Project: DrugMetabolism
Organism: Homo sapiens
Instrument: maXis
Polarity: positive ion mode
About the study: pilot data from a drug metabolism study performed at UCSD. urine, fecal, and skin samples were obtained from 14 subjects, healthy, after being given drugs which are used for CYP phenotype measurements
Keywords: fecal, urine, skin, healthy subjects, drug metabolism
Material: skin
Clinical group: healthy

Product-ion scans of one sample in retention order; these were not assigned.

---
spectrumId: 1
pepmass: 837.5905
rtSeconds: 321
MZ: [837.590, 835.576, 833.513, 834.585, 601.311, 515.265, 835.522, 834.512, 495.358, 507.322, 261.145, 559.287, 413.314, 835.651]
abundance: [999, 101, 81, 76, 58, 56, 56, 53, 49, 47, 42, 40, 38, 37]

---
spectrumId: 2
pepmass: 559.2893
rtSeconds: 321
MZ: [559.289, 556.387, 557.343, 557.390, 175.130, 439.344, 137.103, 261.107, 115.073, 123.038, 557.457, 135.115, 204.153, 243.174]
abundance: [999, 44, 40, 30, 28, 23, 17, 16, 15, 15, 12, 11, 11, 11]

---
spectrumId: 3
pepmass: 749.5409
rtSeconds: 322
MZ: [749.536, 747.491, 746.512, 746.452, 746.566, 745.515, 347.260, 219.109, 746.603, 205.104, 339.298, 429.266, 365.130, 436.217]
abundance: [999, 82, 40, 37, 36, 33, 28, 21, 20, 19, 19, 18, 17, 17]

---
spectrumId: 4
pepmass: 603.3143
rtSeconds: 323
MZ: [603.315, 601.309, 601.390, 600.448, 545.253, 527.237, 117.090, 483.371, 411.361, 175.134, 484.379]
abundance: [999, 215, 72, 24, 23, 22, 18, 15, 13, 11, 9]

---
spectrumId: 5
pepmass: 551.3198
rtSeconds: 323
MZ: [551.319, 549.301, 549.374, 477.251, 451.269, 548.394, 495.260, 421.183, 157.014, 391.170, 548.309, 207.078, 478.258, 109.099]
abundance: [999, 86, 75, 41, 24, 21, 19, 17, 14, 13, 13, 12, 12, 10]

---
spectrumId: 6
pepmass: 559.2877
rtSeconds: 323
MZ: [559.288, 557.363, 479.395, 133.085, 556.388, 89.058, 481.399, 285.285, 283.181, 557.290, 177.108, 241.250, 199.125, 221.143]
abundance: [999, 255, 191, 44, 41, 33, 33, 25, 24, 24, 23, 22, 18, 18]

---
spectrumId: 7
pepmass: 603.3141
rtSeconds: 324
MZ: [603.315, 601.312, 601.396, 600.451, 117.088, 186.125, 601.445, 175.132, 315.100, 365.144, 81.028, 157.099, 447.289, 527.236]
abundance: [999, 143, 72, 39, 31, 24, 22, 18, 17, 17, 15, 15, 13, 12]

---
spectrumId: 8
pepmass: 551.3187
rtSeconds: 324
MZ: [551.320, 549.381, 549.307, 477.250, 449.244, 509.323, 495.263, 478.244, 193.122, 548.356, 548.414, 207.108, 548.613, 510.337]
abundance: [999, 130, 87, 61, 39, 30, 21, 21, 19, 19, 18, 17, 16, 15]

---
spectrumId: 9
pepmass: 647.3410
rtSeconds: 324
MZ: [647.342, 337.106, 645.419, 527.392, 351.212, 567.386, 644.422, 644.472, 391.260, 645.325, 250.116, 439.366, 643.471, 365.297]
abundance: [999, 145, 81, 33, 25, 20, 20, 18, 14, 14, 13, 13, 13, 13]

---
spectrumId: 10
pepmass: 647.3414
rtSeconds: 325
MZ: [647.341, 337.103, 645.420, 527.390, 207.098, 250.117, 644.405, 317.203, 645.518, 338.117, 567.437, 643.459, 644.474, 276.158]
abundance: [999, 137, 62, 24, 13, 13, 12, 11, 11, 11, 11, 10, 10, 9]

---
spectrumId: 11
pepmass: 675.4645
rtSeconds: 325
MZ: [675.465, 673.462, 365.140, 337.108, 672.440, 672.473, 672.951, 672.980, 233.132, 284.265, 593.273, 349.182, 671.972, 337.184]
abundance: [999, 141, 117, 97, 84, 55, 24, 24, 23, 22, 22, 21, 20, 18]

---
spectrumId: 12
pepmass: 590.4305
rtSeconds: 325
MZ: [117.089, 175.130, 587.419, 588.419, 166.125, 411.363, 233.174, 429.371, 137.105, 108.085, 115.074, 204.152, 291.218, 163.109]
abundance: [999, 647, 634, 447, 406, 400, 291, 252, 232, 175, 159, 157, 145, 123]

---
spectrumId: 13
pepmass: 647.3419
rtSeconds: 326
MZ: [647.342, 337.109, 527.395, 645.430, 528.387, 567.434, 644.470, 644.423, 567.389, 529.418, 644.361, 643.451]
abundance: [999, 33, 26, 20, 13, 9, 7, 7, 6, 6, 5, 5]

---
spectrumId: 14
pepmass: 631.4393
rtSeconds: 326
MZ: [631.440, 629.459, 628.450, 628.382, 309.280, 628.539, 133.085, 629.354, 316.233, 627.438, 319.186, 569.298, 614.494, 149.140]
abundance: [999, 135, 68, 27, 21, 17, 17, 17, 16, 14, 13, 12, 12, 12]

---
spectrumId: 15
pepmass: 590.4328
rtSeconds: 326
MZ: [587.414, 588.418, 175.132, 108.082, 117.086, 204.152, 233.174, 137.102, 166.127, 101.090, 87.041]
abundance: [999, 397, 196, 138, 131, 97, 85, 55, 48, 45, 41]

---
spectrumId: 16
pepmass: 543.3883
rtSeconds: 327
MZ: [543.388, 541.404, 540.377, 541.364, 540.334, 89.057, 121.097, 316.730, 87.042, 249.183, 250.220, 291.231, 211.133, 526.376]
abundance: [999, 54, 45, 36, 20, 18, 17, 15, 14, 13, 13, 12, 11, 11]

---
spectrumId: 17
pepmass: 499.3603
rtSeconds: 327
MZ: [499.360, 497.360, 497.282, 497.429, 483.352, 496.351, 222.106, 211.137, 95.090, 167.134, 175.145, 381.292, 219.206, 442.230]
abundance: [999, 186, 63, 25, 20, 20, 10, 10, 9, 9, 9, 9, 9, 9]

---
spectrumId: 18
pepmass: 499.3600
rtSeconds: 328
MZ: [499.360, 497.361, 497.278, 93.068, 496.332, 245.133, 496.392, 313.271, 463.383, 497.422, 479.348, 307.226, 481.395, 97.099]
abundance: [999, 167, 156, 23, 18, 18, 15, 14, 13, 11, 10, 9, 9, 9]

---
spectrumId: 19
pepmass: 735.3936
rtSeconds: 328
MZ: [735.391, 731.523, 732.504, 733.479, 635.459, 615.444, 733.434, 309.282, 720.355, 731.922, 221.137, 337.112, 395.847, 731.454]
abundance: [999, 54, 30, 28, 18, 18, 16, 13, 11, 11, 9, 9, 8, 8]

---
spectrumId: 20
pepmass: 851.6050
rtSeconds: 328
MZ: [851.604, 849.598, 847.527, 849.546, 848.029, 451.353, 849.504, 847.573, 848.523, 848.605, 849.460, 269.227, 411.308, 117.086]
abundance: [999, 37, 35, 33, 28, 24, 23, 21, 20, 19, 17, 16, 16, 13]

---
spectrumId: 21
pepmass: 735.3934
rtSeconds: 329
MZ: [735.394, 733.496, 731.525, 732.530, 732.477, 634.457, 337.105, 655.490, 731.464, 261.109, 615.447, 221.132, 656.495, 133.082]
abundance: [999, 42, 28, 25, 24, 18, 17, 14, 12, 10, 10, 9, 8, 6]

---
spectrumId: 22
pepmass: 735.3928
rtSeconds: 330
MZ: [735.393, 731.519, 733.503, 615.446, 732.525, 655.500, 337.104, 635.466, 655.450, 210.117, 239.089, 576.354, 616.437, 285.276]
abundance: [999, 49, 38, 35, 30, 29, 24, 13, 12, 10, 9, 9, 8, 8]

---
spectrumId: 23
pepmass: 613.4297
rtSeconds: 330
MZ: [613.428, 611.403, 611.906, 610.372, 311.282, 427.358, 595.480, 310.280, 425.349, 283.251, 610.327, 610.919, 279.230, 295.230]
abundance: [999, 76, 31, 15, 12, 12, 11, 11, 11, 10, 10, 9, 9, 9]

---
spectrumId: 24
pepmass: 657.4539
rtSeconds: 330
MZ: [657.454, 655.426, 654.453, 654.390, 89.056, 183.101, 484.407, 202.167, 525.351, 375.231, 201.989, 291.213, 654.754, 361.184]
abundance: [999, 75, 50, 37, 26, 26, 25, 21, 21, 21, 20, 20, 20, 18]

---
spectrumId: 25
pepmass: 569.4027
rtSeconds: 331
MZ: [569.403, 266.255, 567.395, 265.251, 301.277, 551.473, 566.377, 109.097, 567.588, 213.120, 248.249, 133.084, 89.053, 251.202]
abundance: [999, 48, 30, 24, 19, 16, 16, 14, 14, 13, 13, 12, 12, 12]

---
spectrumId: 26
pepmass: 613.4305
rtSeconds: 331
MZ: [613.427, 611.410, 611.334, 317.175, 610.412, 319.187, 611.589, 291.209, 610.840, 217.195, 249.070, 435.327, 593.440, 227.133]
abundance: [999, 65, 35, 34, 33, 30, 29, 19, 19, 18, 17, 17, 16, 16]

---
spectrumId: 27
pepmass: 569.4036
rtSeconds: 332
MZ: [569.403, 567.383, 567.419, 566.570, 566.383, 284.267, 311.074, 81.065, 567.503, 123.114, 108.083, 135.114, 337.238, 157.121]
abundance: [999, 95, 50, 39, 38, 29, 27, 21, 21, 21, 20, 19, 19, 17]

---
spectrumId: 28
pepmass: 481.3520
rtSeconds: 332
MZ: [481.351, 479.342, 339.288, 478.371, 478.319, 422.245, 439.322, 443.358, 465.301, 207.097, 397.318, 461.326, 450.057, 204.175]
abundance: [999, 49, 30, 25, 20, 20, 14, 13, 12, 11, 10, 10, 8, 8]

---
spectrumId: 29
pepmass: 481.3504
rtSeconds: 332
MZ: [481.352, 479.327, 478.360, 464.377, 177.108, 239.235, 189.115, 419.231, 384.258, 207.101, 479.404, 210.122, 367.192, 452.552]
abundance: [999, 33, 28, 28, 14, 14, 13, 13, 12, 11, 11, 10, 10, 10]

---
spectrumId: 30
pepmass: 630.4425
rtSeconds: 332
MZ: [186.123, 157.104, 244.164, 175.132, 627.411, 99.076, 233.175, 215.141, 273.189, 117.089, 627.484, 628.456, 563.376, 313.198]
abundance: [999, 793, 769, 650, 532, 515, 467, 444, 372, 369, 349, 301, 295, 271]

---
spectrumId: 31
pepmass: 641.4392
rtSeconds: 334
MZ: [641.438, 639.452, 639.515, 117.087, 639.311, 638.496, 638.447, 391.309, 638.616, 395.222, 305.160, 299.301, 157.099, 273.196]
abundance: [999, 95, 89, 57, 51, 44, 38, 38, 34, 31, 28, 27, 26, 23]

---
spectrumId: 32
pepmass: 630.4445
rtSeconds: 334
MZ: [186.125, 117.089, 244.167, 215.146, 425.375, 157.103, 627.436, 273.185, 630.445, 425.347, 389.253, 175.134, 233.173, 627.391]
abundance: [999, 653, 489, 474, 402, 377, 371, 344, 337, 315, 240, 213, 204, 202]

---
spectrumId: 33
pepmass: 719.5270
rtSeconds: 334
MZ: [719.525, 716.505, 717.497, 717.411, 715.499, 338.111, 343.226, 717.355, 365.119, 716.446, 283.262, 715.949, 233.184, 243.259]
abundance: [999, 79, 76, 49, 29, 28, 26, 23, 23, 23, 23, 19, 19, 19]

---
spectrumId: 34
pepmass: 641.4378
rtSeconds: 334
MZ: [641.437, 638.494, 639.455, 638.424, 175.133, 639.514, 319.158, 638.947, 639.389, 623.463, 117.091, 603.481, 365.349, 99.076]
abundance: [999, 58, 54, 53, 46, 46, 38, 35, 31, 29, 26, 26, 25, 25]

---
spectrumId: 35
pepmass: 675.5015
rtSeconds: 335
MZ: [675.501, 365.137, 673.481, 672.423, 337.106, 673.423, 338.114, 671.932, 366.141, 291.161, 485.358, 381.225, 208.154, 497.338]
abundance: [999, 128, 82, 64, 56, 35, 29, 25, 22, 20, 17, 16, 16, 16]

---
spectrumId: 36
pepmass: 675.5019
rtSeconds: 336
MZ: [675.503, 365.136, 337.105, 672.455, 673.370, 673.421, 673.455, 673.496, 672.398, 366.148, 277.185, 403.223, 434.294, 438.349]
abundance: [999, 119, 79, 49, 49, 44, 40, 26, 22, 16, 16, 16, 15, 15]

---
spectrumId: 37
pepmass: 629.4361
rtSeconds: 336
MZ: [627.411, 185.112, 115.074, 626.416, 629.439, 81.027, 186.126, 313.196, 329.211, 215.149, 157.123, 214.139, 439.358, 289.205]
abundance: [999, 717, 688, 583, 531, 430, 425, 425, 382, 373, 359, 349, 339, 301]

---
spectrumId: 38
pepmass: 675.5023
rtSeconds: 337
MZ: [675.503, 673.372, 365.137, 337.102, 673.427, 407.196, 673.474, 672.459, 187.148, 467.348, 672.506, 330.225, 671.504, 419.253]
abundance: [999, 211, 176, 98, 86, 81, 76, 47, 28, 28, 25, 24, 20, 19]

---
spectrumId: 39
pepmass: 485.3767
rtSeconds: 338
MZ: [485.377, 483.375, 482.373, 483.319, 199.134, 483.441, 171.026, 279.198, 159.137, 393.353, 429.714, 85.023, 195.138, 381.288]
abundance: [999, 70, 54, 36, 22, 20, 19, 19, 18, 16, 16, 15, 15, 15]

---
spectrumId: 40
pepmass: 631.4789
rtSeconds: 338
MZ: [631.475, 629.451, 629.417, 627.921, 115.071, 185.118, 628.490, 447.308, 311.182, 117.089, 527.380, 195.803, 628.461, 215.138]
abundance: [999, 126, 92, 60, 46, 43, 37, 36, 34, 32, 31, 30, 30, 30]

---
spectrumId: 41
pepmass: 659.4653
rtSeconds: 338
MZ: [657.487, 117.088, 186.124, 244.165, 175.134, 215.149, 656.459, 157.102, 656.422, 389.251, 447.302, 81.027, 656.535, 99.075]
abundance: [999, 911, 601, 415, 359, 337, 337, 332, 293, 257, 257, 252, 242, 227]

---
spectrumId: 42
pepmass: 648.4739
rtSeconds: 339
MZ: [337.105, 175.134, 108.083, 137.106, 117.088, 645.447, 233.175, 338.109, 262.194, 291.214, 166.128, 204.152, 115.072, 646.463]
abundance: [999, 424, 332, 277, 195, 186, 163, 146, 109, 103, 90, 86, 86, 73]

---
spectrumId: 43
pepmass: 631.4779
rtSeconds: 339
MZ: [631.476, 628.443, 629.445, 320.180, 605.419, 629.491, 117.087, 445.312, 317.162, 442.336, 628.928, 611.577, 147.118, 204.090]
abundance: [999, 69, 60, 21, 21, 21, 21, 21, 19, 17, 16, 16, 15, 14]

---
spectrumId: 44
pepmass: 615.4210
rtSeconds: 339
MZ: [613.456, 87.040, 615.418, 81.025, 613.359, 204.146, 475.293, 425.342, 317.170, 261.131, 117.087, 200.120, 612.503, 287.189]
abundance: [999, 681, 681, 410, 245, 232, 228, 225, 218, 215, 205, 189, 189, 182]

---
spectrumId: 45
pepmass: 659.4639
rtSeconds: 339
MZ: [186.124, 215.145, 117.089, 657.485, 273.186, 244.166, 659.466, 175.131, 657.434, 233.172, 447.292, 302.208, 656.409, 291.222]
abundance: [999, 723, 620, 578, 417, 398, 370, 311, 279, 276, 227, 198, 188, 167]

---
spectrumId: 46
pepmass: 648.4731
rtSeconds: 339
MZ: [337.104, 175.132, 117.089, 108.083, 204.152, 137.105, 166.127, 99.077, 233.177, 645.477, 291.212, 645.431, 338.107, 115.071]
abundance: [999, 500, 448, 239, 218, 213, 185, 156, 139, 131, 117, 116, 92, 88]

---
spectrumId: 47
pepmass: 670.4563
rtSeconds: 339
MZ: [670.456, 667.467, 668.471, 133.081, 667.406, 115.081, 273.195, 447.331, 325.195, 389.255, 117.087, 89.057, 668.125, 145.125]
abundance: [999, 85, 72, 70, 42, 41, 39, 33, 32, 32, 31, 30, 30, 28]

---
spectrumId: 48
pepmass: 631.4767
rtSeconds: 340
MZ: [631.473, 629.401, 629.459, 628.438, 255.241, 602.409, 327.292, 265.145, 185.114, 473.315, 335.217, 297.260, 563.401, 189.088]
abundance: [999, 87, 51, 44, 32, 29, 25, 23, 22, 22, 21, 20, 20, 20]

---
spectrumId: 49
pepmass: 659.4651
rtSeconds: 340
MZ: [186.124, 117.087, 215.144, 657.492, 244.166, 157.099, 233.175, 175.130, 273.186, 659.459, 389.254, 101.092, 563.377, 115.073]
abundance: [999, 659, 504, 443, 363, 352, 318, 300, 272, 251, 201, 190, 189, 186]

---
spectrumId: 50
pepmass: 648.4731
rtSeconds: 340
MZ: [337.105, 175.132, 137.105, 108.083, 117.088, 233.173, 204.154, 115.072, 291.219, 262.196, 338.109, 645.439, 87.040, 157.121]
abundance: [999, 515, 468, 438, 411, 355, 199, 184, 172, 170, 162, 144, 138, 127]

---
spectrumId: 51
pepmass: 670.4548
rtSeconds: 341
MZ: [670.452, 667.460, 668.526, 215.146, 667.413, 186.128, 423.359, 302.208, 667.785, 667.954, 223.137, 244.167, 117.088, 668.445]
abundance: [999, 115, 48, 47, 45, 44, 39, 32, 27, 26, 23, 23, 23, 23]

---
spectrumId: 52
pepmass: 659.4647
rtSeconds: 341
MZ: [186.122, 657.489, 117.088, 215.144, 233.175, 175.131, 157.100, 447.289, 389.253, 244.167, 273.186, 505.336, 81.029, 115.071]
abundance: [999, 984, 677, 564, 521, 491, 414, 348, 316, 289, 287, 273, 250, 247]

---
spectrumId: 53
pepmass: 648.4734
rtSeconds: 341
MZ: [337.104, 175.132, 108.083, 117.088, 233.174, 204.154, 137.105, 338.110, 101.092, 115.072, 157.122, 645.438, 166.127, 195.148]
abundance: [999, 852, 623, 503, 476, 327, 204, 185, 132, 118, 113, 107, 107, 102]

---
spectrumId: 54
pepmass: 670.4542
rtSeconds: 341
MZ: [670.454, 667.453, 667.504, 668.464, 668.516, 667.398, 659.970, 667.788, 244.164, 259.031, 351.201, 667.974, 214.085, 117.089]
abundance: [999, 97, 75, 59, 39, 31, 26, 25, 22, 19, 19, 19, 18, 17]

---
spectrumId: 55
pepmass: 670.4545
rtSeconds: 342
MZ: [670.456, 667.449, 667.788, 667.516, 668.510, 667.979, 668.789, 185.114, 89.058, 143.110, 667.371, 652.436, 301.272, 668.122]
abundance: [999, 121, 100, 88, 78, 28, 26, 23, 21, 21, 20, 19, 19, 19]

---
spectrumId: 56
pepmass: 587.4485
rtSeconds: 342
MZ: [587.448, 585.389, 585.427, 558.018, 411.363, 298.166, 195.102, 491.335, 583.892, 585.477, 584.385, 393.371, 307.268, 175.133]
abundance: [999, 71, 63, 53, 45, 34, 33, 32, 32, 32, 30, 26, 25, 25]

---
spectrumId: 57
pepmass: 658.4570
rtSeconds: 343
MZ: [185.113, 655.444, 214.138, 115.071, 117.089, 186.124, 175.134, 156.093, 233.174, 389.253, 244.166, 447.293, 243.155, 563.375]
abundance: [999, 761, 531, 506, 496, 493, 488, 485, 442, 418, 383, 348, 332, 289]

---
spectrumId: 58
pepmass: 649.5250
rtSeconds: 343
MZ: [337.105, 338.109, 108.082, 145.120, 117.088, 233.173, 137.105, 204.155, 647.457, 115.072, 99.079, 175.130, 166.130, 646.487]
abundance: [999, 250, 237, 229, 157, 156, 142, 129, 125, 124, 122, 89, 68, 67]

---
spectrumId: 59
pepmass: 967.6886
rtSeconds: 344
MZ: [967.687, 233.172, 459.322, 101.093, 965.677, 117.089, 505.346, 529.353, 349.759, 965.500, 173.113, 529.287, 215.162, 319.219]
abundance: [999, 43, 37, 33, 31, 24, 23, 21, 19, 19, 18, 18, 17, 17]

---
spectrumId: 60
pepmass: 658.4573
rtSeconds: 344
MZ: [655.429, 655.937, 656.438, 185.116, 186.122, 115.072, 81.026, 117.089, 214.135, 243.161, 445.283, 656.500, 157.122, 215.144]
abundance: [999, 686, 425, 408, 343, 331, 225, 223, 213, 180, 166, 147, 118, 116]

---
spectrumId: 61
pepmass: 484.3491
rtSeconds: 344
MZ: [481.361, 482.364, 173.154, 115.104, 117.088, 214.153, 466.356, 429.274, 195.121, 465.349, 116.112, 244.178, 289.239, 331.205]
abundance: [999, 862, 511, 417, 407, 374, 369, 284, 275, 270, 208, 194, 194, 189]

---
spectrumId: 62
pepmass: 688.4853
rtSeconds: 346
MZ: [186.123, 685.452, 117.089, 215.145, 233.177, 273.187, 302.206, 563.381, 390.268, 389.248, 244.161, 175.130, 688.487, 81.028]
abundance: [999, 686, 612, 592, 363, 326, 279, 266, 262, 259, 256, 249, 249, 246]

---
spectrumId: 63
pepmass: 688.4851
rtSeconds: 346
MZ: [186.122, 244.165, 175.129, 215.143, 685.467, 117.089, 99.077, 505.335, 157.099, 686.504, 680.461, 273.183, 233.171, 331.210]
abundance: [999, 687, 657, 566, 487, 432, 427, 416, 386, 383, 367, 334, 329, 309]

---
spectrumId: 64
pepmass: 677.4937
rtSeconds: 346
MZ: [365.137, 175.133, 337.108, 117.088, 233.173, 204.156, 108.082, 137.106, 675.442, 366.140, 262.196, 115.072, 338.108, 87.040]
abundance: [999, 580, 529, 442, 322, 313, 260, 245, 235, 161, 146, 133, 126, 105]

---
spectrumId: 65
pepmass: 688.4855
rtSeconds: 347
MZ: [117.088, 186.124, 686.454, 175.134, 215.143, 447.293, 233.174, 244.165, 505.341, 686.952, 157.101, 685.461, 99.077, 389.260]
abundance: [999, 862, 796, 608, 584, 570, 520, 473, 404, 400, 347, 343, 332, 309]

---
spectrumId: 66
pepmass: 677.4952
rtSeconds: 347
MZ: [365.137, 175.132, 117.087, 108.082, 204.154, 137.105, 233.174, 337.103, 166.124, 262.195, 291.217, 675.453, 195.147, 99.077]
abundance: [999, 774, 635, 601, 559, 491, 460, 450, 323, 282, 265, 244, 220, 174]

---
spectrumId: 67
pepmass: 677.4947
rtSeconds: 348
MZ: [175.131, 233.176, 365.136, 137.104, 117.087, 108.082, 204.153, 337.110, 166.125, 291.216, 157.121, 366.140, 262.196, 115.074]
abundance: [999, 986, 890, 693, 593, 575, 514, 449, 300, 281, 249, 230, 205, 202]

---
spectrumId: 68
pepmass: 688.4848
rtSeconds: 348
MZ: [686.449, 686.949, 215.144, 244.163, 447.294, 186.123, 117.088, 175.132, 233.177, 389.252, 81.026, 273.184, 505.339, 115.076]
abundance: [999, 911, 519, 468, 410, 399, 395, 384, 342, 285, 280, 278, 254, 232]

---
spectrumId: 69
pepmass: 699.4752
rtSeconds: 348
MZ: [699.476, 697.504, 696.509, 696.546, 563.371, 505.335, 273.197, 175.134, 695.523, 361.250, 291.196, 688.474, 337.108, 447.300]
abundance: [999, 71, 33, 29, 27, 26, 22, 21, 20, 19, 18, 18, 18, 17]

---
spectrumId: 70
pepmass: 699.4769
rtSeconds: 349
MZ: [699.476, 696.510, 697.483, 215.146, 273.186, 697.530, 697.432, 505.330, 697.007, 302.207, 696.450, 117.090, 291.221, 145.041]
abundance: [999, 39, 38, 27, 27, 24, 24, 22, 21, 21, 19, 16, 16, 14]

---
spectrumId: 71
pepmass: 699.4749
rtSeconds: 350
MZ: [699.475, 697.494, 697.549, 117.090, 696.994, 273.187, 115.071, 505.330, 215.149, 244.164, 233.175, 679.471, 331.221, 179.115]
abundance: [999, 64, 54, 52, 42, 32, 31, 29, 27, 27, 23, 22, 21, 20]

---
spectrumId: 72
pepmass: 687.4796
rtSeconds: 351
MZ: [684.952, 185.115, 684.452, 186.124, 215.145, 685.459, 389.251, 214.138, 447.299, 117.088, 115.074, 81.027, 273.188, 244.164]
abundance: [999, 970, 802, 502, 463, 445, 381, 337, 298, 286, 285, 246, 241, 238]

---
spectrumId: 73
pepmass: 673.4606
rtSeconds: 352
MZ: [671.473, 200.122, 87.039, 673.467, 229.141, 397.268, 365.138, 166.128, 115.075, 81.025, 287.690, 258.162, 670.488, 175.133]
abundance: [999, 566, 489, 422, 393, 266, 263, 231, 226, 210, 207, 202, 199, 194]

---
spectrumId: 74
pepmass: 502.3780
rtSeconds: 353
MZ: [117.086, 427.337, 175.131, 405.354, 233.173, 499.392, 461.337, 115.107, 173.151, 483.402, 115.072, 291.215, 500.405, 234.180]
abundance: [999, 986, 628, 466, 360, 331, 308, 304, 268, 218, 155, 152, 142, 126]

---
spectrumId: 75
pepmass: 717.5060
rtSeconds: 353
MZ: [715.524, 175.132, 186.126, 244.167, 273.182, 717.506, 215.140, 389.253, 447.293, 117.090, 563.375, 714.471, 157.100, 101.093]
abundance: [999, 564, 543, 447, 389, 320, 281, 278, 266, 257, 220, 211, 208, 202]

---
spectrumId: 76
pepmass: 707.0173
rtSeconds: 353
MZ: [365.134, 175.133, 703.458, 703.528, 204.152, 108.084, 87.040, 366.142, 291.218, 117.090, 703.961, 337.101, 227.127, 704.543]
abundance: [999, 655, 557, 543, 524, 494, 445, 412, 399, 319, 309, 292, 237, 237]

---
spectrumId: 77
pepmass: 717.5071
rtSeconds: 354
MZ: [715.495, 186.122, 215.145, 175.130, 389.259, 117.088, 273.186, 157.100, 233.177, 244.163, 447.295, 563.373, 679.457, 331.229]
abundance: [999, 850, 517, 487, 486, 458, 347, 335, 330, 313, 301, 275, 240, 237]

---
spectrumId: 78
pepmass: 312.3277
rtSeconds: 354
MZ: [312.325, 149.058, 139.989, 171.973, 199.177, 85.104, 95.082, 167.107, 293.204, 83.083, 97.061, 185.003, 242.198, 227.139]
abundance: [999, 121, 31, 21, 20, 19, 16, 15, 15, 14, 14, 13, 13, 13]

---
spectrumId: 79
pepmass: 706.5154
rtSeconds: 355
MZ: [233.175, 175.133, 117.089, 108.083, 204.154, 365.138, 137.104, 703.459, 262.195, 702.947, 115.072, 99.077, 337.105, 291.215]
abundance: [999, 868, 710, 704, 611, 592, 495, 476, 426, 426, 378, 357, 321, 305]

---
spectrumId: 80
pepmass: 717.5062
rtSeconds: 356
MZ: [215.145, 244.166, 175.132, 447.293, 273.187, 117.088, 186.123, 157.103, 715.532, 389.252, 715.497, 185.114, 331.220, 302.208]
abundance: [999, 923, 915, 787, 741, 738, 679, 553, 483, 471, 442, 398, 387, 385]

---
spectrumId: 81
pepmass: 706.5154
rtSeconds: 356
MZ: [233.173, 175.132, 117.088, 137.105, 204.154, 166.125, 365.135, 108.083, 702.951, 703.533, 157.120, 262.198, 291.216, 703.457]
abundance: [999, 957, 697, 503, 481, 463, 444, 384, 382, 376, 336, 313, 300, 290]

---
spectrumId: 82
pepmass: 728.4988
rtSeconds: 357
MZ: [728.496, 725.465, 724.973, 724.469, 726.014, 726.514, 725.545, 137.106, 389.250, 505.343, 244.164, 415.357, 186.119, 215.150]
abundance: [999, 53, 41, 29, 29, 29, 23, 22, 22, 20, 19, 19, 18, 18]

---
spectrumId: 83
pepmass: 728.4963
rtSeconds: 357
MZ: [728.496, 724.966, 726.520, 725.516, 725.555, 215.149, 233.172, 108.085, 726.019, 389.247, 563.381, 133.082, 89.056, 117.088]
abundance: [999, 45, 43, 41, 37, 36, 35, 34, 30, 29, 26, 23, 23, 22]

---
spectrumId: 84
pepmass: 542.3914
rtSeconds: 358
MZ: [115.109, 185.135, 173.152, 81.026, 429.287, 539.428, 284.286, 233.174, 214.156, 117.090, 487.326, 282.276, 283.277, 175.133]
abundance: [999, 757, 638, 385, 283, 283, 259, 237, 213, 207, 202, 189, 183, 159]

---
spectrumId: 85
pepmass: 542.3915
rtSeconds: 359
MZ: [81.027, 173.153, 185.131, 115.110, 539.422, 539.544, 214.154, 231.197, 233.175, 117.088, 429.281, 540.437, 540.389, 311.222]
abundance: [999, 819, 685, 632, 436, 417, 401, 370, 339, 333, 277, 274, 258, 255]

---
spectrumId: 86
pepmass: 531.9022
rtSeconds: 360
MZ: [117.088, 175.130, 449.379, 450.385, 133.083, 115.109, 173.151, 115.073, 239.150, 145.122, 529.278, 529.379, 529.311, 147.032]
abundance: [999, 804, 724, 337, 300, 285, 158, 154, 146, 144, 114, 112, 108, 104]

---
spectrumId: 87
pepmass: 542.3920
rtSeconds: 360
MZ: [173.153, 81.027, 115.108, 214.156, 117.088, 539.421, 174.155, 299.304, 539.548, 283.279, 300.306, 231.194, 115.079, 371.236]
abundance: [999, 568, 532, 529, 495, 340, 321, 265, 245, 231, 217, 197, 186, 183]

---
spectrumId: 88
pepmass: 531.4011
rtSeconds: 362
MZ: [449.386, 117.089, 175.134, 89.055, 133.088, 239.149, 115.102, 255.272, 450.379, 209.151, 127.108, 233.168, 253.209, 146.051]
abundance: [999, 619, 436, 308, 234, 218, 181, 179, 155, 148, 102, 102, 90, 86]

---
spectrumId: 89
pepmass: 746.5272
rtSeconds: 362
MZ: [215.145, 117.088, 233.173, 175.131, 244.166, 743.567, 744.839, 621.412, 447.298, 186.122, 389.253, 273.187, 737.502, 115.070]
abundance: [999, 861, 843, 696, 602, 594, 589, 571, 532, 528, 473, 453, 399, 394]

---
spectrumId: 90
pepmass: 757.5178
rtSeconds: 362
MZ: [757.520, 755.562, 117.088, 755.040, 233.177, 447.293, 754.546, 175.131, 445.228, 754.460, 389.258, 108.083, 755.466, 205.157]
abundance: [999, 101, 89, 76, 51, 40, 34, 32, 32, 27, 26, 24, 23, 22]

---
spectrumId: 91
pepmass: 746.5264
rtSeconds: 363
MZ: [244.166, 215.145, 186.123, 117.088, 302.206, 273.187, 744.845, 175.131, 505.338, 447.289, 331.228, 737.507, 233.173, 389.263]
abundance: [999, 779, 773, 767, 669, 610, 424, 416, 410, 409, 359, 356, 352, 340]
